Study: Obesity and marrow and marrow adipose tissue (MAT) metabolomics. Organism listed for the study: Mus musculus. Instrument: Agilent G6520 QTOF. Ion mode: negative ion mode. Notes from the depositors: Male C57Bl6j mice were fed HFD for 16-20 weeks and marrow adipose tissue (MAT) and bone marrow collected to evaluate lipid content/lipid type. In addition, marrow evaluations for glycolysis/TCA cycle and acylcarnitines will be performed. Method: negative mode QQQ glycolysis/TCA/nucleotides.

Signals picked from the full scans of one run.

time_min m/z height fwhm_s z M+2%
6.49 552.641 9.3e2 11 - -
6.50 822.420 3.1e3 30 - -
6.50 496.810 2.2e3 41 - -
6.50 193.002 1.5e3 49 - -
6.50 556.764 1.3e3 50 - -
6.50 155.064 1.2e3 41 - -
6.50 877.475 1.1e3 31 - -
6.50 1121.200 9.9e2 17 - -
6.50 965.387 9.2e2 16 - -
6.50 964.467 9.1e2 9 - -
6.50 830.421 8.5e2 15 - -
6.50 900.529 8.2e2 12 - -
6.52 248.838 2.4e3 81 - -
6.52 600.587 2.2e3 78 - -
6.52 602.584 2.1e3 69 - -
6.52 129.048 2.1e3 22 - -
6.52 904.516 1.9e3 71 - -
6.52 612.726 1.8e3 87 - -
6.52 879.368 1.7e3 7 - -
6.52 906.490 1.6e3 39 - -
6.52 658.551 1.6e3 62 - -
6.52 707.488 1.5e3 61 - -
6.52 902.520 1.5e3 67 - -
6.52 1091.218 1.4e3 20 - -
6.52 819.502 1.4e3 53 - -
6.52 907.426 1.3e3 24 - -
6.52 662.548 1.1e3 51 - -
6.52 488.677 1.1e3 33 - -
6.52 1171.225 1.1e3 36 - -
6.52 834.417 1.1e3 57 - -
6.52 1025.315 1.0e3 4 - -
6.52 709.484 1.0e3 62 - -
6.52 201.050 9.5e2 16 - -
6.52 434.723 9.4e2 43 - -
6.52 1106.887 9.2e2 21 - -
6.52 705.490 8.8e2 16 - -
6.52 1018.437 8.3e2 30 - -
6.52 1109.313 8.0e2 5 - -
6.52 673.598 8.0e2 6 - -
6.54 554.768 2.2e3 91 - -
6.54 484.668 2.1e3 72 - -
6.54 820.477 1.6e3 40 - -
6.54 1055.282 1.4e3 17 - -
6.54 668.687 1.3e3 73 - -
6.54 308.794 1.2e3 70 - -
6.54 844.560 1.2e3 46 - -
6.54 878.433 1.2e3 21 - -
6.54 197.023 1.1e3 110 - -
6.54 703.584 1.1e3 32 - -
6.54 202.052 1.1e3 10 - -
6.54 430.721 1.0e3 28 - -
6.54 1199.211 1.0e3 42 - -
6.54 390.712 9.7e2 18 - -
6.54 993.387 8.1e2 20 - -
6.54 1104.900 8.1e2 23 - -
6.55 880.368 2.3e3 6 - -
6.55 610.729 1.7e3 84 - -
6.55 1142.220 1.7e3 11 - -
6.55 788.447 1.5e3 46 - -
6.55 996.322 1.5e3 11 - -
6.55 908.502 1.1e3 34 - -
6.55 1022.425 1.1e3 36 - -
6.55 1010.276 1.0e3 46 - -
6.57 148.981 2.9e3 77 - -
6.57 1124.208 1.1e3 49 - -
6.57 216.068 1.1e3 6 - -
6.57 1108.235 8.0e2 8 - -
6.59 1178.158 1.1e3 30 - -
6.59 656.550 9.5e2 17 - -
6.60 1078.393 1.3e3 51 - -
6.60 1025.296 1.2e3 9 - -
6.60 784.598 1.0e3 17 - -
6.60 1198.251 9.3e2 17 - -
6.60 1126.851 8.1e2 6 - -
6.62 938.331 2.0e3 18 - -
6.62 788.597 1.6e3 57 - -
6.62 786.602 1.5e3 71 - -
6.62 995.359 1.3e3 15 - -
6.62 89.024 1.3e3 94 - -
6.62 1054.303 1.2e3 35 - -
6.62 994.368 1.1e3 58 - -
6.62 726.647 1.1e3 57 - -
6.62 1053.324 1.0e3 27 - -
6.62 1170.225 9.3e2 21 - -
6.62 1085.547 8.4e2 5 - -
6.64 879.406 1.7e3 13 - -
6.64 652.531 1.4e3 26 - -
6.64 614.723 1.3e3 86 - -
6.64 790.586 1.2e3 67 - -
6.64 674.669 8.6e2 26 - -
6.64 450.665 8.3e2 23 - -
6.64 298.988 7.9e2 15 - -
6.65 909.366 2.2e3 8 - -
6.65 552.771 2.2e3 95 - -
6.65 249.037 1.7e3 9 - -
6.65 492.815 1.4e3 74 - -
6.65 1138.345 1.4e3 56 - -
6.65 818.495 1.3e3 64 - -
6.65 849.434 1.1e3 10 - -
6.65 1104.889 9.0e2 17 - -
6.65 1076.396 9.0e2 29 - -
6.65 936.394 8.4e2 31 - -
6.67 129.048 1.8e3 15 - -
6.67 252.832 1.7e3 75 - -
6.67 1055.268 1.7e3 12 - -
6.67 1119.197 1.7e3 71 - -
6.67 428.706 1.4e3 55 - -
6.67 1054.283 1.4e3 15 - -
6.67 201.054 1.2e3 23 - -
6.67 702.576 1.2e3 35 - -
6.67 1004.274 1.2e3 9 - -
6.67 672.529 1.2e3 15 - -
6.67 1110.274 1.0e3 24 - -
6.67 1152.169 9.8e2 61 - -
6.67 208.936 9.1e2 21 - -
6.67 1094.210 9.1e2 30 - -
6.68 821.428 2.3e3 20 - -
6.68 973.298 2.2e3 68 - -
6.68 494.812 2.2e3 96 - -
6.68 732.542 1.8e3 6 - -
6.68 376.896 1.3e3 17 - -
6.68 1085.556 1.1e3 47 - -
6.68 962.472 1.0e3 20 - -
6.68 964.463 8.5e2 18 - -
6.70 646.539 2.9e3 22 - -
6.70 1001.279 2.9e3 81 - -
6.70 1084.263 2.0e3 38 - -
6.70 742.458 1.7e3 56 - -
6.70 906.473 1.6e3 13 - -
6.70 1113.243 1.5e3 18 - -
6.70 1083.286 1.3e3 13 - -
6.70 1080.381 1.2e3 22 - -
6.70 490.681 1.2e3 18 - -
6.70 848.547 1.0e3 22 - -
6.70 1104.235 8.3e2 12 - -
6.70 900.522 8.3e2 23 - -
6.72 997.304 2.4e3 24 - -
6.72 938.343 1.8e3 22 - -
6.72 1175.161 1.8e3 75 - -
6.72 670.684 1.5e3 87 - -
6.72 848.392 1.4e3 6 - -
6.72 975.296 1.2e3 70 - -
6.72 1024.413 1.1e3 4 - -
6.72 1151.172 1.1e3 53 - -
6.72 1134.355 9.4e2 35 - -
6.72 558.757 8.5e2 37 - -
6.72 965.376 7.9e2 13 - -
6.73 886.360 1.9e3 70 - -
6.73 728.643 1.6e3 62 - -
6.73 828.407 1.4e3 46 - -
6.73 1172.193 1.3e3 47 - -
6.73 704.562 1.2e3 26 - -
6.73 1054.299 1.1e3 6 - -
6.73 269.980 9.8e2 15 - -
6.73 115.028 9.2e2 9 - -
6.73 271.979 8.2e2 16 - -
6.75 820.469 1.5e3 9 - -
6.75 1126.867 9.0e2 22 - -
6.75 587.575 8.1e2 12 - -
6.75 288.986 7.9e2 26 - -
6.77 909.358 2.5e3 15 - -
6.77 908.370 2.4e3 12 - -
6.77 684.499 1.5e3 64 - -
6.77 703.574 1.1e3 15 - -
6.77 1020.433 1.1e3 51 - -
6.77 1145.525 8.9e2 24 - -
6.78 908.355 2.4e3 62 - -
6.78 1060.237 2.2e3 77 - -
6.78 645.535 1.5e3 68 - -
6.78 592.573 1.3e3 16 - -
6.78 306.797 8.4e2 15 - -
6.78 1006.277 8.2e2 43 - -
6.80 202.052 1.2e3 34 - -
6.80 672.518 1.1e3 40 - -
6.80 707.497 1.1e3 9 - -
6.80 1110.257 8.8e2 9 - -
6.80 772.461 8.3e2 11 - -
6.82 848.413 1.3e3 8 - -
6.82 653.523 1.1e3 60 - -
6.82 660.543 1.0e3 14 - -
6.83 1085.230 2.5e3 57 - -
6.83 249.034 1.4e3 9 - -
6.83 820.447 1.3e3 9 - -
6.83 1120.196 1.3e3 67 1 -
6.83 438.847 1.2e3 12 - -
6.83 1083.269 1.2e3 8 - -
6.85 1089.217 2.7e3 80 - -
6.85 1150.172 1.8e3 59 - -
6.85 945.317 1.3e3 38 - -
6.85 588.589 1.1e3 16 - -
6.85 964.329 9.7e2 13 - -
6.85 1082.311 9.5e2 9 - -
6.87 464.303 1.3e3 44 - -
6.87 1124.226 1.1e3 17 - -
6.87 115.023 8.2e2 5 - -
6.87 1122.218 8.2e2 16 - -
6.88 1027.266 3.0e3 68 - -
6.88 885.361 2.7e3 71 - -
6.88 1117.201 2.6e3 71 1 -
6.88 943.319 2.6e3 70 - -
